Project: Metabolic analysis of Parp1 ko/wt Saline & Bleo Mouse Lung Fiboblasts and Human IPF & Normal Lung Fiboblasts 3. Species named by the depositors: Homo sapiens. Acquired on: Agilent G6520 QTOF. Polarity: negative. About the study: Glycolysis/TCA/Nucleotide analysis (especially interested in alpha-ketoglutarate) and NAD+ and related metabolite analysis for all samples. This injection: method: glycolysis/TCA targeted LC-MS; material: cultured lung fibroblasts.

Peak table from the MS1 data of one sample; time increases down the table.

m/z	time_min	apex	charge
142.020	5.13	8.8e2	-
225.080	5.13	6.4e2	-
766.531	5.13	5.1e2	-
883.999	5.13	5.0e2	-
305.021	5.14	1.2e3	-
274.051	5.14	1.0e3	-
188.995	5.14	5.4e2	-
286.101	5.14	5.1e2	-
280.228	5.14	5.0e2	-
181.003	5.14	5.0e2	-
211.066	5.18	5.6e2	-
293.176	5.19	7.8e2	-
277.045	5.19	7.1e2	-
269.241	5.21	7.4e2	-
125.018	5.21	5.7e2	-
483.267	5.21	5.3e2	-
286.104	5.21	4.9e2	-
185.154	5.23	9.0e2	-
188.021	5.24	6.7e2	-
138.019	5.24	5.2e2	-
1010.029	5.24	5.0e2	-
152.935	5.28	7.4e2	-
190.016	5.28	6.1e2	-
417.070	5.28	5.3e2	-
151.050	5.29	7.9e2	-
377.079	5.29	5.1e2	-
243.061	5.29	5.0e2	-
340.994	5.31	5.7e2	-
197.809	5.31	5.5e2	-
263.048	5.33	8.3e2	-
249.972	5.33	5.2e2	-
263.053	5.34	1.1e3	-
115.038	5.34	6.0e2	-
298.999	5.36	9.0e2	-
968.997	5.36	6.9e2	-
347.010	5.39	7.7e2	-
709.942	5.39	6.4e2	-
152.040	5.39	5.4e2	-
201.034	5.41	7.2e2	-
882.025	5.41	5.3e2	-
174.987	5.43	5.6e2	-
240.084	5.43	5.4e2	-
884.009	5.43	5.4e2	-
113.021	5.43	5.2e2	-
155.004	5.43	5.0e2	-
305.014	5.44	9.6e2	-
322.970	5.44	5.8e2	-
180.060	5.48	1.1e3	-
181.002	5.48	5.3e2	-
248.043	5.51	1.2e3	-
161.044	5.51	9.7e2	-
345.086	5.51	7.4e2	-
279.232	5.53	1.2e3	-
978.976	5.54	1.1e3	-
248.040	5.54	1.1e3	-
968.997	5.54	5.5e2	-
265.151	5.56	7.4e2	-
982.312	5.56	6.7e2	-
138.019	5.58	6.3e2	-
209.075	5.58	6.1e2	-
265.155	5.61	7.3e2	-
113.020	5.61	6.5e2	-
333.209	5.63	5.0e2	-
481.967	5.63	5.0e2	-
387.193	5.64	7.9e2	-
177.039	5.64	6.9e2	-
333.205	5.64	5.6e2	-
198.073	5.66	1.0e3	-
265.150	5.66	5.7e2	-
223.023	5.68	7.2e2	-
192.956	5.69	7.3e2	-
357.934	5.69	6.5e2	-
340.989	5.69	6.2e2	-
282.251	5.71	6.5e2	-
221.014	5.71	5.6e2	-
176.990	5.73	9.7e2	-
271.085	5.73	7.0e2	-
197.806	5.73	5.9e2	-
209.071	5.73	5.7e2	-
897.028	5.73	5.3e2	-
250.036	5.74	5.8e2	-
130.085	5.76	1.1e3	-
158.125	5.79	6.8e2	-
593.970	5.79	6.8e2	-
199.166	5.79	6.3e2	-
884.004	5.79	5.7e2	-
768.537	5.79	5.1e2	-
380.993	5.79	4.9e2	-
305.018	5.81	1.1e3	-
1008.004	5.81	1.0e3	-
387.015	5.81	7.9e2	-
311.167	5.81	6.8e2	-
118.970	5.81	5.6e2	-
213.011	5.81	5.6e2	-
357.928	5.83	6.7e2	-
249.975	5.83	6.5e2	-
725.524	5.83	5.9e2	-
1036.060	5.83	5.2e2	-
263.049	5.84	9.8e2	-
828.985	5.84	7.2e2	-
